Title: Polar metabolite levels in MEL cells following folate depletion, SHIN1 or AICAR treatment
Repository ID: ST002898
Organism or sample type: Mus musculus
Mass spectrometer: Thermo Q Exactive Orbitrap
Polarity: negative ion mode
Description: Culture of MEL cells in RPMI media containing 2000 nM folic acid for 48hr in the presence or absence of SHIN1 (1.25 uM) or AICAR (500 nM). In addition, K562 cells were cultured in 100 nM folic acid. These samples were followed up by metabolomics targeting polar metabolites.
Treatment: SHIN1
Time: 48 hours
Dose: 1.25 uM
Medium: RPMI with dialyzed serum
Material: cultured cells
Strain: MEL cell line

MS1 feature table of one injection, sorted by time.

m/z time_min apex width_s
117.053 4.84 1.0e5 13
548.093 4.84 7.1e4 11
114.019 4.86 7.4e5 36
174.040 4.86 5.2e5 36
76.970 4.86 4.3e5 72
172.025 4.86 3.8e5 40
390.036 4.86 2.9e5 17
467.050 4.86 2.5e5 23
243.050 4.86 1.8e5 21
303.016 4.86 1.5e5 14
147.045 4.86 1.3e5 16
96.993 4.86 1.2e5 24
234.061 4.86 9.6e4 42
181.061 4.86 9.2e4 24
507.079 4.86 8.8e4 20
96.985 4.86 6.6e4 13
260.046 4.88 7.7e5 37
479.083 4.88 5.9e5 19
392.064 4.88 4.4e5 23
393.048 4.88 3.8e5 31
481.083 4.88 3.4e5 20
83.014 4.88 3.1e5 20
567.090 4.88 1.9e5 23
156.075 4.88 1.6e5 19
172.001 4.88 1.6e5 21
472.094 4.88 1.4e5 23
91.022 4.88 1.1e5 56
535.074 4.88 1.1e5 13
158.009 4.88 9.9e4 36
406.043 4.88 9.9e4 21
365.053 4.91 2.4e5 34
89.028 4.91 1.0e5 11
710.075 4.91 7.4e4 20
285.024 4.91 6.9e4 27
173.095 4.93 6.1e5 16
133.040 4.93 1.9e5 19
446.075 4.93 1.7e5 26
318.083 4.93 1.1e5 27
351.056 4.93 7.5e4 36
541.103 4.93 6.3e4 16
325.004 4.96 2.3e5 37
119.035 4.96 2.0e5 39
247.026 4.96 1.5e5 34
546.090 4.96 1.3e5 24
154.014 4.96 1.0e5 26
392.051 4.96 9.2e4 36
252.022 4.96 8.0e4 27
253.019 4.98 2.8e5 24
139.015 4.98 1.0e5 23
101.061 4.98 8.9e4 29
377.072 4.98 8.3e4 30
205.159 4.98 6.3e4 47
376.069 5.00 1.5e5 23
409.042 5.00 1.4e5 36
111.020 5.00 1.3e5 33
143.107 5.00 7.4e4 62
490.100 5.00 6.8e4 17
102.056 5.00 6.5e4 78
214.035 5.03 3.6e5 49
395.046 5.03 3.3e5 26
216.051 5.03 1.3e5 60
260.040 5.03 1.3e5 14
411.067 5.03 1.3e5 23
261.025 5.03 1.1e5 33
820.573 5.03 1.1e5 59
124.040 5.03 8.5e4 73
563.136 5.03 6.9e4 13
441.052 5.03 6.5e4 17
311.088 5.05 2.5e5 20
341.099 5.05 1.0e5 17
379.032 5.05 8.1e4 40
401.057 5.07 2.8e5 22
305.051 5.07 1.7e5 43
286.056 5.07 1.0e5 40
263.088 5.07 9.3e4 24
240.012 5.07 8.3e4 33
147.049 5.07 8.0e4 39
412.073 5.07 7.6e4 31
84.045 5.10 1.5e5 52
405.095 5.10 1.0e5 30
268.046 5.10 7.8e4 37
345.063 5.10 6.6e4 42
367.051 5.12 5.6e5 23
106.022 5.12 1.5e5 37
458.074 5.12 6.5e4 33
378.084 5.15 6.2e5 23
349.058 5.15 5.3e5 14
258.061 5.15 2.6e5 40
249.025 5.15 1.4e5 29
140.035 5.15 1.4e5 53
454.083 5.15 1.3e5 13
348.062 5.15 1.3e5 16
277.073 5.15 1.2e5 17
149.035 5.15 7.3e4 26
217.016 5.15 7.0e4 27
84.951 5.15 6.3e4 19
463.089 5.17 3.6e5 14
239.067 5.17 3.3e5 43
230.066 5.17 2.9e5 40
377.088 5.17 1.5e5 24
257.041 5.17 1.2e5 29
259.009 5.17 1.0e5 42
264.072 5.17 9.7e4 36
113.996 5.17 9.5e4 60
223.008 5.17 7.3e4 17
360.057 5.17 7.1e4 39
140.046 5.17 7.0e4 14
273.072 5.19 1.8e5 70
116.928 5.19 9.4e4 91
98.025 5.22 6.1e5 57
130.051 5.22 5.9e5 46
151.051 5.22 4.9e5 17
110.024 5.22 4.4e5 68
88.040 5.22 2.0e5 53
131.046 5.22 1.5e5 14
290.051 5.22 1.2e5 48
143.035 5.22 8.3e4 62
103.040 5.22 7.8e4 49
462.093 5.22 7.7e4 19
363.104 5.22 7.7e4 59
233.047 5.22 7.6e4 20
136.028 5.24 3.5e5 17
322.078 5.24 3.3e5 58
123.020 5.24 2.9e5 19
229.046 5.24 2.8e5 43
82.954 5.24 2.1e5 22
230.030 5.24 2.1e5 42
259.045 5.24 1.9e5 46
263.057 5.24 1.4e5 20
195.041 5.24 1.3e5 17
283.057 5.24 1.3e5 43
279.052 5.24 9.9e4 19
91.040 5.24 9.2e4 13
293.996 5.24 7.5e4 58
236.077 5.24 7.4e4 50
286.068 5.27 3.6e5 52
229.035 5.27 9.9e4 59
341.079 5.27 8.9e4 34
288.053 5.29 2.6e5 35
70.030 5.29 6.7e4 46
399.068 5.29 6.4e4 37
166.054 5.31 7.1e5 92
247.062 5.31 5.0e5 10
294.993 5.31 2.6e5 76
203.039 5.31 1.0e5 45
125.024 5.31 1.0e5 32
214.083 5.31 7.9e4 55
215.056 5.31 7.9e4 29
421.079 5.31 7.4e4 26
113.035 5.31 7.2e4 53
287.057 5.31 6.4e4 30
245.077 5.34 4.3e5 22
170.046 5.34 1.7e5 70
201.051 5.34 9.0e4 16
181.014 5.34 7.6e4 50
248.077 5.34 6.7e4 23
406.079 5.36 2.1e5 16
213.040 5.36 1.3e5 36
153.067 5.39 2.0e5 16
302.069 5.39 1.1e5 14
279.035 5.39 7.7e4 38
187.072 5.39 6.2e4 29
200.056 5.41 2.9e5 22
96.977 5.41 1.9e5 78
251.003 5.41 1.7e5 14
152.035 5.41 1.2e5 30
346.045 5.41 9.8e4 12
175.048 5.41 9.3e4 12
362.072 5.41 9.0e4 37
249.061 5.41 8.7e4 43
376.052 5.41 7.9e4 48
375.037 5.41 7.3e4 14
317.032 5.41 6.1e4 95
347.042 5.43 5.5e5 17
288.041 5.43 4.1e5 14
303.052 5.43 3.6e5 10
116.035 5.43 2.5e5 107
346.058 5.43 2.4e5 46
272.041 5.43 1.4e5 75
182.046 5.43 1.3e5 23
122.967 5.43 8.9e4 58
313.041 5.43 7.8e4 40
491.084 5.43 7.7e4 33
245.011 5.43 7.1e4 13
231.062 5.43 7.0e4 29
275.057 5.46 1.8e5 16
141.030 5.46 1.7e5 49
260.040 5.46 1.5e5 32
169.098 5.46 1.1e5 102
173.026 5.46 9.8e4 14
318.051 5.48 3.1e5 14
247.063 5.48 3.0e5 12
225.051 5.48 2.3e5 20
217.052 5.48 2.1e5 6
81.046 5.48 1.8e5 16
231.031 5.48 1.7e5 33
245.047 5.48 1.4e5 14
154.947 5.48 9.4e4 27
318.063 5.51 2.9e5 35
373.089 5.51 2.2e5 72
